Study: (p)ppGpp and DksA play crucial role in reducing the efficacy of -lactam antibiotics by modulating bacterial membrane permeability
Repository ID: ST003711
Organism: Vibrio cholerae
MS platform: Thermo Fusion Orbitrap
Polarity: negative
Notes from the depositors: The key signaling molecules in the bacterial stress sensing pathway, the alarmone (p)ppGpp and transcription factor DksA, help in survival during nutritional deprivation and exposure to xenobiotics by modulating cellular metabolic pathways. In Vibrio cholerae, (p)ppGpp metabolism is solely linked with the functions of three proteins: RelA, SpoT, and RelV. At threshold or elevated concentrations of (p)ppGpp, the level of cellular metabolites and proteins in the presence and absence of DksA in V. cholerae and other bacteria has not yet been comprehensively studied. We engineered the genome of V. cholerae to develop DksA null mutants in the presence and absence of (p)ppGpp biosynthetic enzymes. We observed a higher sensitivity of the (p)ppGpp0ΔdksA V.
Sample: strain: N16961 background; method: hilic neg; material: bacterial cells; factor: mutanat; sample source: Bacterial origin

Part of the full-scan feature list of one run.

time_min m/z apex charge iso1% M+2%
14.54 426.801 5.2e3 - - -
14.54 125.900 5.0e3 - - -
14.57 155.046 5.1e3 - - -
14.60 133.950 5.2e3 - - -
14.60 272.838 5.0e3 - - -
14.63 151.051 5.4e3 - - -
14.63 348.786 4.6e3 - - -
14.72 510.934 6.2e3 - - -
14.72 384.784 5.0e3 - - -
14.74 127.001 3.5e4 - - -
14.74 372.831 4.9e3 - - -
14.77 116.972 5.3e4 - - -
14.77 115.040 3.8e4 - - -
14.77 492.855 5.7e3 - - -
14.77 338.775 5.1e3 - - -
14.77 438.868 4.6e3 - - -
14.77 400.758 4.6e3 - - -
14.80 201.026 4.6e4 - - -
14.83 482.844 1.0e4 - - -
14.83 664.765 4.9e3 - - -
14.86 116.972 5.1e4 - - -
14.86 183.103 5.7e3 - - -
14.86 144.075 5.1e3 - - -
14.86 490.774 4.9e3 - - -
14.89 310.935 2.6e4 - - -
14.95 346.928 5.5e3 - - -
14.95 176.981 4.9e3 - - -
14.95 416.841 4.8e3 - - -
14.98 155.071 6.6e3 - - -
14.98 187.010 5.8e3 - - -
14.98 220.996 4.7e3 - - -
15.01 108.020 5.6e3 - - -
15.01 326.111 4.6e3 - - -
15.04 141.030 5.3e3 - - -
15.04 136.941 4.9e3 - - -
15.07 129.056 3.6e4 - - -
15.07 144.066 6.3e3 - - -
15.07 387.276 4.8e3 - - -
15.10 177.092 4.7e3 - - -
15.13 115.040 4.2e4 - - -
